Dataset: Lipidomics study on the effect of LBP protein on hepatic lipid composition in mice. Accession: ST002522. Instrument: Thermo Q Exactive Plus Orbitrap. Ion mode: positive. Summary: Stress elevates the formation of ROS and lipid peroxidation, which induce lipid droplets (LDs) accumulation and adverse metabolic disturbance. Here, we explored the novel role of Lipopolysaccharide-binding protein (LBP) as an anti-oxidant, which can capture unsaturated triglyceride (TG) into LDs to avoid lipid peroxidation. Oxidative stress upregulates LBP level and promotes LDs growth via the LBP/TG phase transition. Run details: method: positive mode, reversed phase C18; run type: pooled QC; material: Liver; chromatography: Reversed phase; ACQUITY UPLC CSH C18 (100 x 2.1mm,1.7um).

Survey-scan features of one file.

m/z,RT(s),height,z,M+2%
905.7568,1085,3.4e6,1,-
764.5729,1085,3.3e6,1,15
218.6926,1085,3.3e6,-,-
813.6852,1085,3.2e6,1,-
980.8627,1085,3.2e6,1,-
968.7692,1085,3.2e6,1,-
816.7045,1085,3.2e6,-,-
599.5029,1085,3.1e6,1,-
968.8615,1085,3.1e6,1,-
576.5059,1085,3.1e6,-,-
970.8783,1085,3.0e6,1,-
955.8490,1085,2.9e6,-,-
792.7064,1085,2.8e6,-,-
834.7535,1085,2.8e6,-,-
976.8313,1085,2.7e6,1,-
972.7991,1085,2.7e6,1,-
815.6971,1085,2.6e6,-,-
1175.0542,1085,2.5e6,1,-
914.8143,1085,2.4e6,1,-
978.8447,1085,2.4e6,-,-
974.8139,1085,2.4e6,1,-
885.7751,1085,2.3e6,-,-
892.8304,1085,2.3e6,-,-
880.7453,1085,2.3e6,-,-
1038.9212,1085,2.2e6,1,-
942.7563,1085,2.2e6,-,-
1006.8777,1085,2.2e6,1,-
866.7233,1085,2.1e6,-,-
218.1892,1085,2.1e6,-,-
966.8477,1085,2.1e6,-,-
858.7547,1085,2.1e6,-,-
611.5434,1085,2.0e6,-,-
929.7578,1085,1.9e6,-,-
1004.8630,1085,1.8e6,-,-
218.9437,1085,1.8e6,-,-
635.5435,1085,1.8e6,-,-
662.5718,1085,1.8e6,1,-
908.7727,1085,1.8e6,-,-
840.7073,1085,1.6e6,-,-
910.7870,1085,1.6e6,-,-
218.6993,1085,1.5e6,-,-
865.8041,1085,1.5e6,-,-
941.8325,1085,1.5e6,-,-
744.5525,1085,1.4e6,-,-
940.8336,1085,1.4e6,-,-
218.4401,1085,1.4e6,-,-
225.1964,1085,1.3e6,-,-
1135.0166,1085,1.3e6,1,-
812.6540,1085,1.3e6,-,-
650.6450,1085,1.3e6,-,-
856.7437,1085,1.2e6,-,-
684.5536,1085,1.2e6,-,-
218.1955,1085,1.1e6,-,-
836.7678,1085,1.1e6,-,-
549.4861,1085,1.1e6,-,-
876.8995,1085,1.0e6,-,-
992.8633,1085,1.0e6,-,-
218.9503,1085,9.6e5,-,-
938.8141,1085,9.5e5,-,-
212.1892,1085,9.3e5,-,-
1161.0323,1085,9.2e5,-,-
301.2209,1085,9.0e5,-,-
901.7220,1085,8.8e5,-,-
315.8032,1085,8.3e5,-,-
1246.1590,1086,3.2e6,1,51
315.7919,1086,1.9e6,2,-
1166.0659,1086,1.9e6,-,-
316.0427,1086,1.8e6,-,-
1147.0316,1086,1.8e6,1,-
1233.1401,1086,1.3e6,-,-
922.9153,1087,2.9e6,1,-
1044.9893,1087,2.4e6,1,-
1273.1012,1087,1.3e6,1,-
1098.0250,1088,1.3e7,1,-
1071.0088,1088,8.6e6,1,38
795.6911,1088,3.9e6,-,-
1173.0499,1088,3.0e6,1,-
266.7342,1088,1.5e6,-,-
1108.9985,1088,1.4e6,-,-
1207.1267,1088,1.0e6,-,-
1181.1158,1088,9.3e5,-,-
1199.0649,1091,1.4e6,-,-
1111.0359,1092,9.2e6,1,42
1085.0194,1092,6.1e6,1,-
1329.2316,1092,4.5e6,1,-
1059.0035,1092,1.6e6,-,-
1176.0694,1092,1.1e6,-,-
1002.9769,1094,1.0e6,-,-
1177.0625,1095,7.2e6,1,-
1123.0157,1095,7.1e6,1,-
266.7342,1095,3.2e6,2,-
266.9850,1095,2.4e6,-,-
1163.0462,1095,2.2e6,1,-
287.7575,1095,1.4e6,-,-
288.0082,1095,1.3e6,-,-
266.7431,1095,1.0e6,-,-
405.3511,1095,9.9e5,-,-
1073.0186,1096,5.6e6,1,22
1314.2202,1096,3.1e6,1,-
333.0577,1096,2.1e6,-,-
332.8072,1096,2.0e6,-,-
1210.1459,1096,1.8e6,-,-
1183.1307,1096,1.3e6,-,-
1180.0796,1097,6.2e6,1,-
1096.9868,1097,5.6e6,-,-
301.2238,1097,1.6e6,-,-
1201.0792,1097,1.2e6,1,-
1169.1110,1097,8.6e5,1,-
1080.9673,1100,4.7e6,1,33
1113.0510,1101,6.6e6,1,31
1139.0679,1101,5.3e6,1,-
1087.0360,1101,2.7e6,1,-
1120.9978,1104,1.8e6,1,-
1203.0934,1104,8.5e5,1,-
1153.0827,1105,1.6e7,1,32
1179.0788,1105,1.2e7,1,43
1101.0503,1105,1.1e7,1,28
1165.0617,1105,4.4e6,1,39
1211.1594,1105,1.5e6,-,-
1075.0351,1106,1.4e6,1,-
1141.0815,1109,3.4e6,1,33
1115.0651,1109,2.2e6,1,-
893.8343,1109,1.2e6,-,-
1167.0968,1110,2.7e6,1,-
1205.1055,1110,9.5e5,1,-
1193.1074,1110,8.6e5,1,-
1155.0977,1113,9.7e6,1,36
1129.0817,1113,6.2e6,1,27
1124.0171,1113,1.0e6,-,-
1467.3725,1114,8.9e6,1,66
1181.1136,1114,6.7e6,1,43
1207.1268,1114,2.4e6,1,-
1321.1728,1115,1.2e6,1,62
1345.2251,1115,1.1e6,-,-
1169.1117,1118,2.1e6,1,37
1195.1290,1118,1.6e6,1,-
1143.0981,1118,1.0e6,1,-
1183.1281,1121,4.2e6,1,39
1209.1447,1122,3.4e6,1,48
1157.1126,1122,2.9e6,1,36
1235.1562,1122,1.1e6,1,-
1536.4388,1123,1.5e6,-,-
1197.1425,1125,1.1e6,1,-
1480.3401,1127,8.8e5,-,-
338.3408,1127,8.3e5,1,-
1389.2892,1129,2.6e6,1,-
1505.3491,1129,1.7e6,1,76
1211.1589,1129,1.7e6,1,45
1185.1423,1129,1.4e6,1,-
282.2784,1129,1.4e6,-,-
1237.1745,1130,1.4e6,1,-
1455.3332,1131,9.5e5,1,-
1481.3517,1134,2.9e6,1,64
1547.3979,1135,2.4e6,1,-
1391.3030,1135,1.6e6,1,-
1457.3506,1137,1.1e7,1,64
1365.2862,1137,1.5e6,1,-
1239.1906,1137,8.7e5,1,-
782.5680,1138,1.6e7,1,20
806.5679,1138,1.5e7,1,23
894.7524,1138,1.5e7,1,-
946.7835,1138,1.4e7,1,-
844.7377,1138,1.1e7,1,-
820.7370,1138,1.0e7,1,-
950.8128,1138,1.0e7,1,-
944.7689,1138,8.7e6,1,-
822.7518,1138,8.5e6,1,-
636.5553,1138,8.4e6,1,-
786.5990,1138,8.0e6,1,27
868.7389,1138,7.9e6,1,-
760.5815,1138,7.9e6,1,-
810.5992,1138,7.8e6,1,19
610.5398,1138,6.2e6,1,-
764.5214,1138,5.6e6,1,24
768.5524,1138,5.2e6,1,-
918.7531,1138,5.0e6,1,-
634.5401,1138,4.8e6,1,-
601.5185,1138,4.6e6,1,-
818.7215,1138,4.5e6,1,-
942.8467,1138,4.4e6,-,-
1573.4126,1138,4.3e6,1,66
888.7999,1138,3.8e6,-,-
954.8436,1138,3.8e6,1,-
860.7696,1138,3.8e6,1,-
842.7214,1138,3.7e6,1,-
603.5343,1138,3.3e6,1,-
905.7569,1138,3.3e6,1,-
638.5709,1138,3.2e6,1,15
886.7848,1138,3.2e6,1,-
834.5995,1138,3.0e6,1,-
968.8608,1138,2.9e6,1,-
792.5517,1138,2.8e6,1,-
816.7052,1138,2.8e6,1,-
890.7757,1138,2.8e6,-,-
919.8487,1138,2.7e6,-,-
970.8771,1138,2.7e6,1,-
972.7983,1138,2.6e6,1,-
970.7843,1138,2.6e6,1,-
892.7360,1138,2.6e6,1,-
218.6926,1138,2.5e6,-,-
864.7998,1138,2.5e6,-,-
930.7694,1138,2.5e6,-,-
813.6858,1138,2.4e6,1,-
968.7681,1138,2.3e6,1,-
792.7050,1138,2.3e6,-,-
917.8348,1138,2.3e6,-,-
612.5550,1138,2.2e6,1,-
928.7546,1138,2.1e6,1,-
974.8136,1138,2.1e6,1,-
976.8310,1138,2.1e6,1,-
815.6968,1138,1.9e6,-,-
662.5717,1138,1.9e6,-,-
978.8439,1138,1.9e6,1,-
858.7541,1138,1.8e6,1,-
648.6284,1138,1.8e6,-,-
658.5392,1138,1.8e6,1,-
218.1892,1138,1.7e6,-,-
794.7207,1138,1.7e6,1,-
313.2728,1138,1.7e6,-,-
981.8666,1138,1.6e6,-,-
834.7533,1138,1.5e6,1,-
840.7062,1138,1.5e6,-,-
966.8474,1138,1.4e6,1,-
866.7227,1138,1.4e6,-,-
684.5547,1138,1.4e6,1,-
940.8307,1138,1.4e6,1,-
942.7560,1138,1.4e6,1,-
218.9436,1138,1.4e6,-,-
744.5523,1138,1.3e6,-,-
740.5204,1138,1.3e6,-,-
337.2726,1138,1.3e6,-,-
867.7282,1138,1.3e6,-,-
660.5546,1138,1.2e6,-,-
218.6993,1138,1.2e6,-,-
339.2885,1138,1.2e6,-,-
910.7842,1138,1.2e6,-,-
750.5577,1138,1.2e6,1,-
812.6540,1138,1.2e6,-,-
892.7892,1138,1.2e6,-,-
790.6895,1138,1.1e6,-,-
224.6925,1138,1.1e6,-,-
383.3299,1138,1.1e6,-,-
927.7407,1138,1.1e6,-,-
856.7426,1138,1.0e6,-,-
913.8057,1138,1.0e6,-,-
790.5366,1138,1.0e6,-,-
1007.8805,1138,1.0e6,-,-
992.8631,1138,1.0e6,1,-
973.8978,1138,9.9e5,-,-
600.5062,1138,9.9e5,-,-
225.1962,1138,9.8e5,-,-
218.4401,1138,9.8e5,-,-
228.1045,1138,9.7e5,-,-
876.6990,1138,9.7e5,-,-
1431.3333,1138,9.7e5,-,-
682.5391,1138,9.1e5,-,-
270.2290,1138,8.9e5,-,-
832.5849,1138,8.9e5,-,-
996.7984,1138,8.8e5,-,-
1005.8663,1138,8.7e5,-,-
909.7793,1138,8.2e5,-,-
1523.3983,1140,2.6e6,1,-
1549.4126,1143,7.7e6,1,68
1615.4603,1144,1.4e6,1,-
1459.3660,1146,6.3e6,1,58
1433.3505,1147,6.9e6,1,69
1641.4763,1147,3.3e6,1,70
1499.3973,1147,3.1e6,1,-
1553.4326,1147,8.9e5,1,-
1591.4613,1150,1.7e6,1,-
1617.4765,1151,4.8e6,1,83
1567.4605,1156,2.5e6,1,65
301.2306,1163,8.2e5,-,-
1595.4912,1164,1.4e7,1,73
1530.4478,1164,3.8e6,1,23
1569.4762,1166,1.5e7,1,74
948.8916,1166,6.3e6,-,-
1661.5391,1166,5.9e6,1,85
453.2277,1166,8.8e5,-,-
1598.5113,1175,3.9e6,1,23
1663.5524,1175,3.3e6,1,82
1637.5392,1176,2.4e6,1,82
217.1067,1177,9.7e5,-,-
920.8602,1193,2.8e6,1,-
883.7691,1219,5.4e6,1,-
210.1331,1220,9.1e5,-,-
922.7825,1223,1.4e7,-,-
921.7715,1223,6.2e6,-,-
947.7870,1223,3.4e6,-,-
844.7375,1223,3.2e6,1,-
945.7733,1223,1.8e6,-,-
888.7562,1223,1.2e6,1,-
972.8014,1223,9.2e5,-,-
974.8128,1223,9.1e5,-,-
870.7536,1224,8.2e6,-,-
881.7532,1224,4.1e6,1,-
950.8132,1224,3.6e6,-,-
949.8030,1224,3.2e6,-,-
760.5813,1224,1.6e6,1,-
916.7878,1224,1.5e6,-,-
953.8321,1224,1.4e6,-,-
918.7516,1224,1.4e6,-,-
885.7769,1224,1.2e6,-,-
955.8494,1224,1.1e6,-,-
976.8292,1224,8.8e5,1,-
978.8424,1224,8.7e5,1,-
930.7685,1224,8.7e5,-,-
908.7741,1224,8.6e5,1,-
630.6178,1224,8.1e5,-,-
855.7386,1225,1.3e6,-,-
783.5714,1225,1.2e6,1,-
1467.0042,1227,1.1e6,1,-
899.7420,1228,1.9e6,-,-
897.7258,1229,1.8e6,1,-
879.7394,1232,3.9e6,1,-
905.7557,1232,2.7e6,1,-
877.7267,1232,2.6e6,1,-
904.7494,1232,2.3e6,-,-
890.7742,1232,2.0e6,-,-
930.7704,1232,2.0e6,1,-
932.7853,1232,2.0e6,1,-
916.7939,1232,1.8e6,-,-
907.7706,1232,1.7e6,-,-
888.7620,1232,1.4e6,-,-
853.7247,1232,1.3e6,1,-
929.7546,1232,1.0e6,-,-
927.7384,1232,9.3e5,-,-
232.1151,1235,1.2e6,-,-
226.9511,1240,1.0e6,-,-
901.7259,1242,1.1e6,-,-
896.7159,1249,1.7e6,-,-
917.6958,1249,1.1e6,1,-
919.7108,1250,1.6e6,1,-
758.5682,1254,1.4e7,1,-
782.5681,1254,1.2e7,1,24
764.5207,1254,2.5e6,1,-
786.5992,1256,7.8e6,1,-
760.5826,1256,7.4e6,1,15
810.5992,1256,6.5e6,1,18
897.7707,1256,4.7e6,-,-
768.5525,1256,4.6e6,1,13
834.5990,1256,2.9e6,1,26
813.6828,1256,2.5e6,1,-
756.5526,1256,2.4e6,1,-
893.6968,1256,2.2e6,1,-
903.7416,1256,2.1e6,-,-
815.6974,1256,1.9e6,1,15
894.7517,1256,1.9e6,1,-
792.5518,1256,1.8e6,1,25
744.5526,1256,1.5e6,1,16
734.5679,1256,1.5e6,1,13
832.5832,1256,1.5e6,1,-
787.6662,1256,1.4e6,1,12
930.7704,1256,1.4e6,1,-
932.7862,1256,1.3e6,1,-
944.7652,1256,1.3e6,1,-
916.7895,1256,1.2e6,1,-
780.5522,1256,1.2e6,1,-
902.7322,1256,1.1e6,-,-
890.7742,1256,1.0e6,-,-
703.5741,1256,9.3e5,1,-
914.7745,1256,8.9e5,-,-
496.3392,1256,8.6e5,1,-
648.6290,1256,8.3e5,1,-
801.6828,1256,8.2e5,1,-
895.7120,1257,2.9e6,-,-
921.7255,1257,1.3e6,-,-
869.6969,1258,9.9e5,1,-
